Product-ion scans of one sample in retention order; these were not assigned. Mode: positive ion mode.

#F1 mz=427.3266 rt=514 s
strong (>30%): 427.3275
medium (5-30%): 162.9478 264.2668 418.3221
weak (<5%): 100.1132 101.1127 104.1071 118.9239 121.0982 136.9291 180.9488 184.0717 222.0247 337.8670 355.8747 368.3824

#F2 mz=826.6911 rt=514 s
strong (>30%): 815.6993
medium (5-30%): 184.0730 654.6174 778.6062 816.6985
weak (<5%): 264.2676 614.6189 646.6352 646.6528 767.6049 768.5846 779.6138 797.1685 797.6707 808.6912 808.7110 813.6765 817.7104

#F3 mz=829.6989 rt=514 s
strong (>30%): 821.7051 829.6969
medium (5-30%): 184.0720 762.6346 778.6068
weak (<5%): 185.0761 607.6180 638.6348 654.6252 688.6254 762.6675 769.5820 770.4751 778.6454 816.7098 818.6956 820.6884 820.7180 821.7525 822.6791 822.6939 823.6765

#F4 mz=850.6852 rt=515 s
strong (>30%): 837.6832
medium (5-30%): 184.0729 654.6166 680.6301 725.3318 763.6010 778.6053 804.6187 805.6492 838.7021
weak (<5%): 547.3515 655.6114 667.4421 709.6243 779.6047 791.5882 791.6227 815.6574 838.6705 847.9814

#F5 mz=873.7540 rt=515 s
strong (>30%): 815.6973
medium (5-30%): 184.0716 873.7537
weak (<5%): 786.5836

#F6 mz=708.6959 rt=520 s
strong (>30%): 708.6957
medium (5-30%): 59.0638
weak (<5%): 88.1110 264.2742 367.3368 386.3568 387.3580 495.2596 551.3348 593.5063 593.5513 593.5929 607.3719 607.4206 631.5345 631.6102 632.6375 645.6328 649.5302 663.4389 663.4644 663.6417 673.5554 673.6412 691.4459 691.4816 691.5070 691.5884

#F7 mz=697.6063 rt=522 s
strong (>30%): 697.6040
medium (5-30%): 59.0631 369.3535 370.3554 582.5403
weak (<5%): 162.1339 244.2137 259.2426 293.2113 294.2117 311.2204 312.2205 580.5518 582.5884 599.5033 618.6169 619.6432 620.6246 621.5962 638.1295 638.1658 638.4291 680.4218 680.5679 680.6077

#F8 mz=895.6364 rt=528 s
strong (>30%): 837.6802 895.6368
medium (5-30%): 654.6194 778.6069
weak (<5%): 184.0717 751.5583 810.5864 810.6333 810.6539 810.6848 832.6031 835.5651 835.6710 835.7385 837.7833 838.6610 892.7540

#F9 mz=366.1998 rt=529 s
strong (>30%): 88.1131 279.0929 366.2005
medium (5-30%): 201.0457
weak (<5%): 84.0821 127.0878 139.0113 181.0639 222.1201 223.1061 279.1796 282.1813 283.1703 283.2152 286.9015 296.9118 306.1849 314.9231 324.1963 331.2569 331.9508 349.2368 349.2927

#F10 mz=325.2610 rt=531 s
strong (>30%): 88.1137 208.1710 242.1797 308.2641 325.2607
medium (5-30%): 95.0829 127.0850 154.0587 155.0792 163.1431 171.1149 180.1749 181.0580 196.1027 196.1429 199.1434 220.2152 223.1052 224.1336 224.1758 226.1765 238.1505 240.1674 242.1181 265.1534 267.1486 283.1750 307.1903

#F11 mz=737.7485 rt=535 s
strong (>30%): 737.7489
medium (5-30%): 88.1134 632.6321 650.6448
weak (<5%): 264.2679 432.2880 614.6198 702.5772

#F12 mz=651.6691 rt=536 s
strong (>30%): 633.6362
medium (5-30%): 264.2688 265.2719 615.6268
weak (<5%): 252.2679 253.2728 282.2802 283.2826 603.6238

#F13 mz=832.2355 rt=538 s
strong (>30%): 832.2393
medium (5-30%): 281.0509 355.0707
weak (<5%): 88.1131 184.0725 185.0799 186.0744 207.0285 221.0846 267.0001 295.1056 326.9616 341.0143 369.1220 369.3480 400.9897 415.0343 415.0487 429.0877 503.1085 577.1298 649.5146 690.6246 690.6583 691.6539 772.0959 773.5206 815.2369

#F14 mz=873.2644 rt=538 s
strong (>30%): 873.2628
medium (5-30%): 786.6042 815.6924
weak (<5%): 59.0631 59.0712 104.1117 184.0680 786.5669 790.2985 792.6187 812.1857 813.5942 815.7233 823.6657 837.6766 837.6938 851.7106

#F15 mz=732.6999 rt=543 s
strong (>30%): 732.6984
medium (5-30%): 88.1133 547.3290
weak (<5%): 89.0596 133.0855 177.1114 184.0723 185.0804 265.1618 503.3055 645.5906 674.6433 715.5124

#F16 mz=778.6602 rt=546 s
strong (>30%): 743.6183 778.6566
medium (5-30%): 221.0483 461.2963 473.3286 725.6088 761.6317
weak (<5%): 116.1434 193.0165 209.0105 237.0429 479.2964 489.3221 491.3400 713.5677 731.5812 760.6453

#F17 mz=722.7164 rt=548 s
strong (>30%): 722.7111
medium (5-30%): 59.0637 607.5610 705.5103
weak (<5%): 88.1145 184.0630 315.1280 339.2812 421.3394 451.2252 452.2233 495.2632 522.5291 537.3792 551.3167 581.5362 581.5709 605.5294 607.4045 646.6173 646.6469 663.4541 686.6329 687.5356 687.6522 704.7009 705.6591 705.7386

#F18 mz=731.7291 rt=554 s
strong (>30%): 731.7237
medium (5-30%): 74.0985 184.0722
weak (<5%): 88.1191 102.1240 312.3079 341.2662 640.6207 696.5686

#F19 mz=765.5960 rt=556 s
strong (>30%): 680.6187 765.5963
medium (5-30%): 88.1123 660.6609 678.6735 703.6085
weak (<5%): 102.1291 107.9652 264.2686 343.2512 580.5264 580.5466 618.1724 624.4937 664.6382 683.6432 730.6005 747.5278

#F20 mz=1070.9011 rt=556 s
strong (>30%): 413.2661 680.6202 1070.8959
medium (5-30%): 663.4673
weak (<5%): 414.2711 677.4705 679.6029 679.6628 680.4662 873.5989 895.6376 1010.6364

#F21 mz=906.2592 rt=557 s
strong (>30%): 906.2571
medium (5-30%): 341.0175 355.0697 429.0879
weak (<5%): 147.0652 184.0735 207.0318 221.0834 266.9997 281.0500 295.1021 400.9835 415.0320 489.0599 503.1060 577.1268 889.2212

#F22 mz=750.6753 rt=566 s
strong (>30%): 88.1133 750.6722
weak (<5%): 451.3791 493.4258 709.3847 715.5897

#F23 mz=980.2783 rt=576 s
strong (>30%): 963.7241 980.2784
medium (5-30%): 281.0499 291.2324 355.0694 429.0900 503.1059 655.4916
weak (<5%): 147.0654 221.0834 295.1043 341.0176 347.2566 415.0356 963.2634

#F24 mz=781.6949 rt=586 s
strong (>30%): 746.6252 781.6861
medium (5-30%): 223.0457 476.3296 598.4874 722.4765 764.6374
weak (<5%): 59.0633 211.0026 221.0477 224.0412 463.2917 475.3354 492.3330 493.3321 494.3411 597.4783 598.5514 716.5814 721.4811 722.5195 722.5452 728.6144 734.5923 743.4632 745.5972 745.6550 763.6479

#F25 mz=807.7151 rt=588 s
strong (>30%): 807.7142
medium (5-30%): 59.0629 184.0706 748.5651
weak (<5%): 185.0743 222.0527 495.4290 495.4636 502.3756 510.4240 519.4396 547.4743 575.4994 575.5123 603.5584 624.4926 624.5622 666.4879 696.3245 725.5919 744.4698 745.9591 748.5011 772.6373 772.6635

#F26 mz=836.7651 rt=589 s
strong (>30%): 836.7567
medium (5-30%): 88.1128 651.5312 777.6075
weak (<5%): 59.0636 184.0707 429.3826 551.5016 577.5159 653.5948 653.6160 716.4677 776.5854 776.6158 776.6863 777.5768 801.4333

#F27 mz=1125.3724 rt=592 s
strong (>30%): 88.1140 1125.3751
medium (5-30%): 219.1779 824.6689 949.7080 950.7225 952.7136 1087.4913
weak (<5%): 89.1199 744.4282 823.6619 1045.6624 1065.7346

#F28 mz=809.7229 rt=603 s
strong (>30%): 809.7190
medium (5-30%): 521.4574 750.5742 799.6789
weak (<5%): 59.0656 184.0719 253.0157 506.3127 523.4883 527.4857 550.4839 564.4919 603.5422 604.5386 609.5300 626.5311 626.5797 626.6168 750.4843 750.5387 758.5673 758.5893 774.6124 799.6992

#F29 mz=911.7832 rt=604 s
strong (>30%): 911.7742
medium (5-30%): 59.0633 826.6997
weak (<5%): 594.2778 597.4841 599.4937 601.5145 832.5287 851.6945 864.5792 894.7321 908.8745

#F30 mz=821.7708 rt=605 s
strong (>30%): 521.4559 522.4591 523.4714 524.4745 547.4711 548.4745 576.5060 604.5377
medium (5-30%): 520.4431 549.4876 550.4887 575.5021 578.5212 603.5339 804.7098
weak (<5%): 263.2372 264.2414 265.2527 519.4379 577.5188 786.7046 819.1040

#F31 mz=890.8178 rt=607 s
strong (>30%): 890.8080
medium (5-30%): 88.1132
weak (<5%): 59.0631 88.0778 575.5030 577.5172 579.5359 603.5337 873.7466

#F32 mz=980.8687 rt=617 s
strong (>30%): 980.8585
medium (5-30%): 945.7999 963.7268
weak (<5%): 74.0973 88.1131 100.1121 291.2307 611.4493 612.4673 655.4935 853.7259 898.6781 927.7892

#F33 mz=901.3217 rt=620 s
strong (>30%): 578.5211 579.5246 601.5154 602.5211 603.5331 604.5390 884.7732
medium (5-30%): 287.2356 339.2874 340.2914 577.5165 580.5239 596.8609 600.5072 626.5189 627.5235 628.5281 883.7653 901.3138
weak (<5%): 203.1767 269.2261 270.2274 288.2409 313.2733 314.2759 599.5024 625.5088 866.7589

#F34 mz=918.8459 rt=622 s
strong (>30%): 613.8918 614.8958 918.8448
medium (5-30%): 88.1135 612.8843
weak (<5%): 615.8968

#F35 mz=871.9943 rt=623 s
strong (>30%): 784.5754
medium (5-30%): 184.0772 572.5762 576.5125 597.5151 784.6044 854.7166

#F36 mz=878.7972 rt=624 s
strong (>30%): 878.7988
medium (5-30%): 577.5101 578.5149 579.5199 580.5284 581.5334 603.5244 604.5314 605.5328
weak (<5%): 548.4734 549.4837 576.5084 602.5228 606.5420 607.5491 861.7716

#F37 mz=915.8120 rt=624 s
strong (>30%): 611.8787 612.8859 613.8914 915.8120
medium (5-30%): 610.8737
weak (<5%): 59.0630 609.8692 614.8964

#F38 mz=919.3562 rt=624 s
strong (>30%): 613.8908 614.8942 919.3519
medium (5-30%): 615.8994
weak (<5%): 612.8856 916.4109

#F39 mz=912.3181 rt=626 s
strong (>30%): 912.3148
medium (5-30%): 607.8558 608.8593 609.8652 610.8680 611.8810 612.8829
weak (<5%): 591.5341 599.4935 599.5172 601.5162 603.5377 605.5508 606.8439 613.5088 613.5278 613.8978 625.5098 630.6229 883.7689 883.7978 894.8533 894.8833 895.7672 900.8151

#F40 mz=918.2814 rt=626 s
strong (>30%): 613.8915 614.8974
medium (5-30%): 612.8860

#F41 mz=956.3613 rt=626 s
strong (>30%): 956.3618
medium (5-30%): 74.0983 100.1130 939.8148
weak (<5%): 59.0654 605.5416 673.5315 720.5857

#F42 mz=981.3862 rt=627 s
strong (>30%): 923.3119 981.3849
medium (5-30%): 88.1074 88.1138 281.0480 429.0930 504.1011 946.8331 964.6794 964.7057 964.7364
weak (<5%): 282.0486

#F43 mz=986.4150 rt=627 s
strong (>30%): 986.4213
medium (5-30%): 88.1117
weak (<5%): 88.1159 102.1292 116.1489

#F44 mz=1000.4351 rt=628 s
strong (>30%): 1000.4224
medium (5-30%): 100.1116 863.6063 918.2726 965.6748
weak (<5%): 88.1143 102.1262 116.1390 918.2907

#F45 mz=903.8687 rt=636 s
strong (>30%): 601.5180 602.5216 603.5323 604.5354 605.5501 606.5515
medium (5-30%): 630.5531 886.7932
weak (<5%): 263.2363 264.2398 265.2525 266.2554 339.2886 340.2941 341.3053 575.5032 576.5081 577.5192 578.5211 629.5493 868.7817 900.9210

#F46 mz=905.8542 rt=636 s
strong (>30%): 603.5271 604.5347 605.5418 606.5458 607.5569
medium (5-30%): 576.5071 602.5222 608.5604 632.5649 888.7988
weak (<5%): 575.5034 601.5221 631.5593 870.7951

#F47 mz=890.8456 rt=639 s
strong (>30%): 591.5331 603.5334
medium (5-30%): 577.5175 589.5168 617.5477
weak (<5%): 265.2516 593.5498 605.5497 873.7875

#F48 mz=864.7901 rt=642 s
strong (>30%): 591.5356 864.7969
medium (5-30%): 551.5050 563.4998 565.5163 577.5134 605.5483
weak (<5%): 551.4840 579.5162 579.5353 593.5298 593.5504 607.5702 619.5673 763.5655 763.6162 782.5674 847.7467

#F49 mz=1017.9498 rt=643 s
strong (>30%): 369.3518
medium (5-30%): 859.7607 883.7722
weak (<5%): 135.1174 147.1148 161.1324 189.1608 203.1797 229.2028 243.2108 247.2359 273.2477 367.3391 368.1805 369.2388 647.5681 649.5897 737.6582 737.7020 957.7225 959.8222

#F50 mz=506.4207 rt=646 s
strong (>30%): 116.1438
medium (5-30%): 88.1129 506.4196
weak (<5%): 102.1279

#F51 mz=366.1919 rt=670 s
strong (>30%): 88.1131 279.0932
medium (5-30%): 201.0459 223.1083
weak (<5%): 102.1307 181.0609 223.0669 257.2027 263.0201 264.1346 279.1799 282.1837 283.1675 306.0269 307.1752 313.2572 314.9246 324.1952 331.2488 331.9591 349.2477 349.2762

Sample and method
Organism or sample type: Homo sapiens
Material: postmortem serum
Method: positive mode
Clinical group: Sudden Infant Death Syndrome
Title: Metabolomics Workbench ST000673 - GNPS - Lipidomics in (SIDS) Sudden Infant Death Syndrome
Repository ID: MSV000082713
